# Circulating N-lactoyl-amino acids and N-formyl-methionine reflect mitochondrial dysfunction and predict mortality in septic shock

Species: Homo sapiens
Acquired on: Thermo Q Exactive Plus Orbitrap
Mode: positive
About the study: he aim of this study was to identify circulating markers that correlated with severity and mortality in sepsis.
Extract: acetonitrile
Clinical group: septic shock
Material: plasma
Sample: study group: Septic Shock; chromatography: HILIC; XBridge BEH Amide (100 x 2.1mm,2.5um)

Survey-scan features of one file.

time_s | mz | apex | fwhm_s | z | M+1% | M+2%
84 | 74.060 | 1.1e6 | 5 | - | - | -
84 | 125.071 | 3.4e5 | 5 | - | - | -
84 | 97.040 | 2.8e5 | 7 | - | - | -
84 | 151.111 | 1.9e5 | 6 | - | - | -
84 | 141.091 | 1.8e5 | 14 | - | - | -
84 | 269.211 | 1.0e5 | 7 | - | - | -
86 | 116.107 | 1.4e6 | 5 | - | - | -
86 | 90.091 | 1.3e6 | 7 | - | - | -
86 | 72.081 | 7.9e5 | 5 | - | - | -
86 | 118.086 | 5.0e5 | 7 | - | - | -
86 | 86.096 | 2.8e5 | 6 | - | - | -
86 | 114.066 | 2.4e5 | 8 | - | - | -
86 | 199.169 | 2.3e5 | 5 | - | - | -
87 | 297.242 | 1.4e6 | 3 | - | - | -
87 | 138.055 | 1.4e6 | 3 | - | - | -
87 | 281.248 | 1.3e6 | 5 | - | - | -
87 | 146.980 | 1.1e6 | 6 | - | - | -
87 | 299.258 | 7.2e5 | 6 | - | - | -
87 | 130.086 | 4.1e5 | 6 | - | - | -
87 | 115.075 | 3.9e5 | 5 | - | - | -
87 | 155.107 | 2.9e5 | 8 | - | - | -
87 | 118.065 | 2.7e5 | 6 | - | - | -
87 | 96.044 | 2.2e5 | 4 | - | - | -
87 | 110.060 | 1.7e5 | 4 | - | - | -
87 | 205.086 | 1.7e5 | 5 | - | - | -
87 | 169.122 | 1.5e5 | 5 | - | - | -
88 | 207.102 | 1.1e6 | 6 | - | - | -
88 | 284.116 | 9.8e5 | 5 | - | - | -
88 | 283.108 | 9.3e5 | 5 | - | - | -
88 | 295.227 | 8.0e5 | 5 | - | - | -
88 | 198.128 | 7.9e5 | 5 | - | - | -
88 | 142.123 | 6.0e5 | 5 | - | - | -
88 | 191.164 | 4.0e5 | 7 | - | - | -
88 | 338.217 | 3.9e5 | 5 | - | - | -
88 | 844.620 | 3.8e5 | 5 | 1 | 47 | -
88 | 131.107 | 3.5e5 | 6 | - | - | -
88 | 98.984 | 2.4e5 | 3 | - | - | -
88 | 128.107 | 1.7e5 | 7 | - | - | -
89 | 89.616 | 1.2e6 | 6 | - | - | -
89 | 816.590 | 1.0e6 | 5 | 1 | 62 | -
89 | 820.583 | 1.0e6 | 6 | 1 | 42 | -
89 | 149.117 | 9.0e5 | 6 | - | - | -
89 | 414.270 | 8.3e5 | 6 | - | - | -
89 | 88.288 | 8.0e5 | 6 | - | - | -
89 | 140.107 | 6.8e5 | 6 | - | - | -
89 | 764.558 | 6.8e5 | 5 | 1 | 41 | -
89 | 373.201 | 6.7e5 | 5 | 1 | 16 | -
89 | 848.652 | 6.4e5 | 6 | 1 | 48 | -
89 | 370.243 | 6.3e5 | 5 | - | - | -
89 | 774.543 | 6.1e5 | 5 | - | - | -
89 | 846.637 | 5.0e5 | 7 | - | - | -
89 | 325.248 | 4.4e5 | 5 | - | - | -
89 | 92.843 | 4.2e5 | 6 | - | - | -
89 | 874.666 | 4.1e5 | 5 | - | - | -
89 | 840.620 | 4.1e5 | 7 | - | - | -
89 | 88.399 | 3.9e5 | 6 | - | - | -
89 | 876.682 | 3.3e5 | 7 | 1 | 58 | -
89 | 262.038 | 2.9e5 | 6 | - | - | -
89 | 326.217 | 2.9e5 | 5 | - | - | -
89 | 878.697 | 2.4e5 | 12 | - | - | -
89 | 90.288 | 2.1e5 | 5 | - | - | -
89 | 155.143 | 1.8e5 | 8 | - | - | -
90 | 90.176 | 1.3e6 | 6 | - | - | -
90 | 748.526 | 8.9e5 | 7 | 1 | 54 | -
90 | 458.296 | 7.4e5 | 6 | - | - | -
90 | 776.559 | 5.6e5 | 7 | 1 | 49 | -
90 | 85.397 | 4.8e5 | 6 | - | - | -
90 | 850.668 | 4.4e5 | 10 | 1 | 62 | -
90 | 752.558 | 4.2e5 | 9 | 1 | 59 | -
90 | 822.597 | 3.9e5 | 5 | - | - | -
90 | 195.639 | 3.8e5 | 6 | - | - | -
90 | 195.890 | 2.0e5 | 6 | - | - | -
90 | 88.507 | 9.9e4 | 6 | - | - | -
91 | 87.286 | 8.8e5 | 8 | - | - | -
91 | 87.510 | 8.3e5 | 5 | - | - | -
91 | 792.552 | 7.7e5 | 8 | 1 | 49 | -
91 | 750.543 | 7.6e5 | 7 | 1 | 42 | -
91 | 343.190 | 7.4e5 | 7 | - | - | -
91 | 754.539 | 6.6e5 | 6 | 1 | 52 | -
91 | 502.322 | 4.1e5 | 8 | 1 | 26 | -
91 | 778.537 | 3.0e5 | 8 | - | - | -
91 | 716.557 | 2.1e5 | 9 | - | - | -
91 | 71.072 | 1.2e5 | 7 | - | - | -
92 | 86.949 | 1.3e6 | 8 | - | - | -
92 | 98.984 | 8.9e5 | 8 | - | - | -
92 | 766.537 | 7.3e5 | 7 | 1 | 35 | -
92 | 84.060 | 4.6e5 | 5 | - | - | -
92 | 394.222 | 4.1e5 | 6 | - | - | -
92 | 86.096 | 3.5e5 | 8 | - | - | -
92 | 724.526 | 3.2e5 | 8 | - | - | -
92 | 546.348 | 2.7e5 | 7 | - | - | -
92 | 590.375 | 2.3e5 | 6 | - | - | -
92 | 757.872 | 2.2e5 | 7 | - | - | -
92 | 189.890 | 2.1e5 | 8 | - | - | -
92 | 624.446 | 2.1e5 | 7 | - | - | -
92 | 779.577 | 2.0e5 | 8 | - | - | -
92 | 376.130 | 1.8e5 | 8 | - | - | -
94 | 740.523 | 9.9e5 | 7 | 1 | 47 | -
94 | 814.626 | 7.8e5 | 9 | 1 | 37 | 102
94 | 770.565 | 7.0e5 | 8 | - | - | -
94 | 189.639 | 6.1e5 | 8 | 2 | 26 | -
94 | 184.068 | 4.5e5 | 13 | - | - | -
94 | 431.315 | 4.0e5 | 6 | - | - | -
94 | 211.144 | 3.4e5 | 7 | - | - | -
94 | 210.112 | 2.9e5 | 6 | - | - | -
94 | 634.401 | 2.8e5 | 5 | - | - | -
94 | 728.557 | 2.5e5 | 7 | - | - | -
94 | 790.539 | 1.9e5 | 9 | - | - | -
94 | 87.172 | 1.6e5 | 10 | - | - | -
94 | 90.289 | 1.6e5 | 5 | - | - | -
94 | 85.841 | 1.6e5 | 7 | - | - | -
94 | 754.569 | 1.5e5 | 7 | - | - | -
95 | 746.568 | 1.4e6 | 7 | 1 | 46 | 15
95 | 798.564 | 1.1e6 | 5 | 1 | 51 | 21
95 | 137.071 | 1.0e6 | 30 | - | - | -
95 | 234.133 | 9.0e5 | 4 | - | - | -
95 | 161.096 | 8.5e5 | 6 | - | - | -
95 | 718.573 | 7.5e5 | 7 | 1 | 66 | -
95 | 706.537 | 7.0e5 | 6 | 1 | 34 | -
95 | 772.619 | 6.9e5 | 10 | 1 | 51 | 24
95 | 139.075 | 6.3e5 | 6 | - | - | -
95 | 159.101 | 5.7e5 | 4 | - | - | -
95 | 742.537 | 5.7e5 | 7 | 1 | 62 | -
95 | 135.101 | 5.3e5 | 9 | - | - | -
95 | 718.537 | 5.3e5 | 7 | 1 | 44 | -
95 | 84.731 | 5.2e5 | 9 | - | - | -
95 | 328.233 | 4.8e5 | 5 | - | - | -
95 | 389.196 | 4.6e5 | 7 | 1 | 22 | -
95 | 193.143 | 3.7e5 | 5 | - | - | -
95 | 194.139 | 3.4e5 | 7 | - | - | -
95 | 84.618 | 3.2e5 | 9 | - | - | -
95 | 87.622 | 2.7e5 | 8 | - | - | -
95 | 81.393 | 2.7e5 | 7 | - | - | -
95 | 177.112 | 2.2e5 | 7 | - | - | -
95 | 825.655 | 2.2e5 | 10 | - | - | -
95 | 203.081 | 1.8e5 | 6 | - | - | -
95 | 87.734 | 1.4e5 | 8 | - | - | -
95 | 95.085 | 1.2e5 | 6 | - | - | -
96 | 406.164 | 1.3e6 | 6 | 1 | 22 | 20
96 | 400.077 | 1.0e6 | 5 | - | - | -
96 | 329.232 | 6.4e5 | 4 | - | - | -
96 | 256.300 | 6.4e5 | 4 | - | - | -
96 | 460.311 | 5.8e5 | 4 | - | - | -
96 | 313.237 | 5.2e5 | 5 | - | - | -
96 | 130.065 | 5.2e5 | 7 | - | - | -
96 | 372.259 | 4.9e5 | 4 | - | - | -
96 | 416.285 | 4.5e5 | 4 | - | - | -
96 | 84.505 | 3.5e5 | 8 | - | - | -
96 | 295.227 | 2.5e5 | 5 | - | - | -
96 | 196.097 | 2.4e5 | 5 | - | - | -
96 | 138.091 | 2.0e5 | 18 | - | - | -
96 | 140.011 | 1.5e5 | 14 | - | - | -
96 | 191.081 | 9.6e4 | 30 | - | - | -
97 | 757.621 | 1.2e6 | 5 | - | - | -
97 | 78.173 | 1.1e6 | 4 | - | - | -
97 | 813.681 | 1.1e6 | 6 | 1 | 50 | 14
97 | 396.311 | 1.0e6 | 4 | - | - | -
97 | 394.295 | 1.0e6 | 5 | 1 | 22 | -
97 | 776.580 | 9.2e5 | 5 | - | - | -
97 | 125.000 | 8.2e5 | 15 | - | - | -
97 | 429.377 | 7.3e5 | 4 | - | - | -
97 | 732.606 | 7.2e5 | 5 | - | - | -
97 | 375.216 | 6.9e5 | 6 | - | - | -
97 | 904.590 | 6.2e5 | 4 | - | - | -
97 | 399.330 | 5.1e5 | 5 | - | - | -
97 | 627.535 | 4.5e5 | 4 | - | - | -
97 | 78.285 | 4.2e5 | 4 | - | - | -
97 | 216.159 | 3.8e5 | 5 | - | - | -
97 | 717.587 | 3.7e5 | 5 | - | - | -
97 | 787.662 | 3.6e5 | 5 | - | - | -
97 | 592.469 | 3.1e5 | 5 | - | - | -
97 | 230.248 | 2.7e5 | 4 | - | - | -
97 | 717.557 | 2.4e5 | 8 | - | - | -
97 | 197.128 | 2.2e5 | 7 | - | - | -
97 | 506.361 | 1.9e5 | 5 | - | - | -
97 | 392.215 | 1.7e5 | 9 | - | - | -
97 | 118.065 | 1.3e5 | 11 | - | - | -
97 | 547.219 | 1.2e5 | 5 | - | - | -
98 | 550.387 | 8.1e5 | 5 | - | - | -
98 | 572.371 | 5.0e5 | 5 | - | - | -
98 | 392.279 | 4.9e5 | 5 | - | - | -
98 | 72.081 | 3.8e5 | 9 | - | - | -
98 | 818.637 | 3.7e5 | 13 | - | - | -
98 | 799.668 | 3.3e5 | 5 | - | - | -
98 | 300.134 | 3.2e5 | 12 | - | - | -
98 | 844.653 | 2.2e5 | 6 | - | - | -
98 | 152.128 | 2.2e5 | 7 | - | - | -
98 | 166.053 | 1.1e5 | 8 | - | - | -
98 | 157.975 | 1.1e5 | 55 | - | - | -
99 | 80.049 | 9.4e5 | 20 | - | - | -
99 | 358.295 | 7.2e5 | 5 | - | - | -
99 | 285.123 | 6.4e5 | 32 | - | - | -
99 | 179.128 | 4.2e5 | 14 | - | - | -
99 | 582.423 | 3.5e5 | 5 | - | - | -
99 | 300.217 | 3.3e5 | 4 | - | - | -
99 | 104.106 | 2.7e5 | 6 | - | - | -
99 | 159.121 | 1.9e5 | 4 | - | - | -
101 | 356.279 | 8.4e5 | 5 | - | - | -
101 | 112.076 | 7.5e5 | 7 | - | - | -
101 | 98.984 | 6.3e5 | 7 | - | - | -
